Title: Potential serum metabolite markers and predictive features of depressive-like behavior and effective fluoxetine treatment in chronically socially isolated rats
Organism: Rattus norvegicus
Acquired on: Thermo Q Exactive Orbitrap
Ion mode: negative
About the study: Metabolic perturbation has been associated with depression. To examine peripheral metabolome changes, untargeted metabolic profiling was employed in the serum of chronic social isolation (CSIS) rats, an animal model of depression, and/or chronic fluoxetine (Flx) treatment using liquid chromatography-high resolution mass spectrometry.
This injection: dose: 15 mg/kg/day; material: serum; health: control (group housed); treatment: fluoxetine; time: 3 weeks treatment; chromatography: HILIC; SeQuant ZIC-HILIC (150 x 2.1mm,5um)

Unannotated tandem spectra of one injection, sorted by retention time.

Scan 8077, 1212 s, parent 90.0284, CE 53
55.9127[4], 58.3309[4], 90.0283[100]

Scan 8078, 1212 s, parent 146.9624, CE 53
61.9882[100], 87.9259[4], 90.9721[18], 102.9499[6], 103.0176[5], 118.9677[24]

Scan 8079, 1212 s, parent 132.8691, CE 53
98.0560[9], 114.6163[9], 132.8692[100]

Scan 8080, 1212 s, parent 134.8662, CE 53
54.2829[7], 89.0249[9], 89.5958[9], 134.8667[100]

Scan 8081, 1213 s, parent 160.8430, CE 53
59.0137[42], 63.9137[30], 73.0295[61], 91.9741[31], 137.9921[35], 160.8434[100]

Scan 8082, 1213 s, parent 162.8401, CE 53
50.0076[22], 54.0901[21], 57.5828[23], 69.3395[22], 82.3737[25], 112.3987[27], 114.3791[25], 132.6794[25], 162.8403[100]

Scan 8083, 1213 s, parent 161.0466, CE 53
53.8276[51], 54.4436[53], 55.9729[52], 60.2272[51], 73.0296[100], 85.6395[58], 94.4361[55], 96.4990[56]

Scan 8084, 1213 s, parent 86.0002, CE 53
57.4433[35], 60.5197[38], 63.8125[38], 63.9108[40], 74.9838[42], 86.0002[100]

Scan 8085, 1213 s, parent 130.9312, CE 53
61.9310[58], 64.0656[65], 85.0667[100]

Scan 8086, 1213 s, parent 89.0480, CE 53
71.0139[100], 72.9931[17], 87.0093[66]

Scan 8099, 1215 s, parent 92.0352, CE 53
57.3285[5], 73.2013[5], 92.0352[100]

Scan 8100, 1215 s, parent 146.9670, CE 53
58.0572[4], 61.9883[100], 87.9266[8], 90.9723[11], 91.9754[6], 102.9499[6], 118.9674[22]

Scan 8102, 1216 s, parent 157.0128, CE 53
76.0359[32], 77.2211[33], 79.6252[31], 89.0253[100], 101.4336[41], 105.1770[31], 107.3137[44], 121.3974[33], 137.9428[34]

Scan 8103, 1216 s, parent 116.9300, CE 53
59.0139[24], 71.0504[30], 99.9267[100], 116.9300[52]

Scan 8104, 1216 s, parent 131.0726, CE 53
57.9842[42], 63.0608[43], 85.0660[100], 131.0729[70]

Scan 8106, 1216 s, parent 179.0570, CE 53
91.9741[100], 126.9222[81], 143.0692[89], 150.9542[90]

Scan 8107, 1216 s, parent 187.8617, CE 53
61.9884[100], 71.9761[74], 82.0012[74], 164.9482[79]

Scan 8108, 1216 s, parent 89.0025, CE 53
71.0141[100], 87.0095[63]

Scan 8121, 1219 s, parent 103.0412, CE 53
57.0344[38], 59.0137[100], 67.0828[18], 73.0297[28], 103.0414[65]

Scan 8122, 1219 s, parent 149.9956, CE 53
55.9771[74], 64.6184[86], 79.4202[95], 134.0256[100], 147.6123[98]

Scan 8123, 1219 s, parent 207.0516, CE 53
61.0058[74], 61.9823[74], 65.9608[100], 67.0623[63]

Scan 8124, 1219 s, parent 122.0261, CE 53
50.9979[42], 61.9883[49], 94.0309[64], 122.0262[100]

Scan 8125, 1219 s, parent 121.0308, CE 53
75.9122[12], 93.0354[14], 97.9191[13], 121.0309[100]

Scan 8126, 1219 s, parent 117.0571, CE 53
71.0505[50], 99.9267[100], 117.0574[49]

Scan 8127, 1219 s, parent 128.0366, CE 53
70.0485[88], 99.0477[100], 114.8510[77], 128.0371[93]

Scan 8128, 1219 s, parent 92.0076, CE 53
52.4932[73], 55.7486[84], 59.5548[92], 65.3776[90], 73.0952[100], 86.4884[83]

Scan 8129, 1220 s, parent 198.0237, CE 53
61.9883[95], 121.3001[100], 179.9570[89]

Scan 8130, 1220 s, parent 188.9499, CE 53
56.5472[37], 58.4350[40], 60.9848[48], 87.2310[47], 118.9530[49], 151.2902[51], 160.9783[100], 165.5428[51]

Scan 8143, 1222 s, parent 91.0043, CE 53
75.0115[82], 83.0057[97], 88.0275[100]

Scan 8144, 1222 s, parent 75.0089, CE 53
54.8572[7], 60.3806[7], 75.0089[100]

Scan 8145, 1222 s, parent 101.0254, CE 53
62.8656[52], 68.2939[55], 73.0297[100], 93.7990[71], 93.8049[60], 97.4905[66], 101.0258[76]

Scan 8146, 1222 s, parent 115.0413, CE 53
97.9328[100]

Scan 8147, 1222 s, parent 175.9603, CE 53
73.0033[48], 85.9824[41], 90.9722[72], 91.9748[47], 118.9674[100], 147.9662[55]

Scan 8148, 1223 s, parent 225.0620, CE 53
54.2806[75], 108.4528[83], 118.1844[83], 120.6045[82], 130.3056[80], 149.9145[100], 201.3118[94], 210.6971[95]

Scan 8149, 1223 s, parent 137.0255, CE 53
93.0353[100], 108.9729[21], 130.0533[21]

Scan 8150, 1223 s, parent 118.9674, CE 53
50.8340[93], 59.9302[83], 78.2005[100], 86.0659[91], 91.5392[91]

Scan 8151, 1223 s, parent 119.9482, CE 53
58.5275[20], 61.9882[100], 71.4294[16], 74.3911[16], 79.2123[17], 80.4907[19], 103.4917[20], 111.2231[24], 117.1780[19]

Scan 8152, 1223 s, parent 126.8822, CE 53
52.1505[21], 53.4503[21], 58.3528[21], 60.2851[20], 75.8188[26], 76.6466[22], 78.1180[22], 82.9466[100], 115.8081[22], 116.4037[23], 123.2081[27]

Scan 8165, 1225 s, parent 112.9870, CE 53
59.0494[6], 59.6973[7], 68.9958[100], 69.9594[8]

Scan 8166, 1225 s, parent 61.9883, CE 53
61.9883[100]
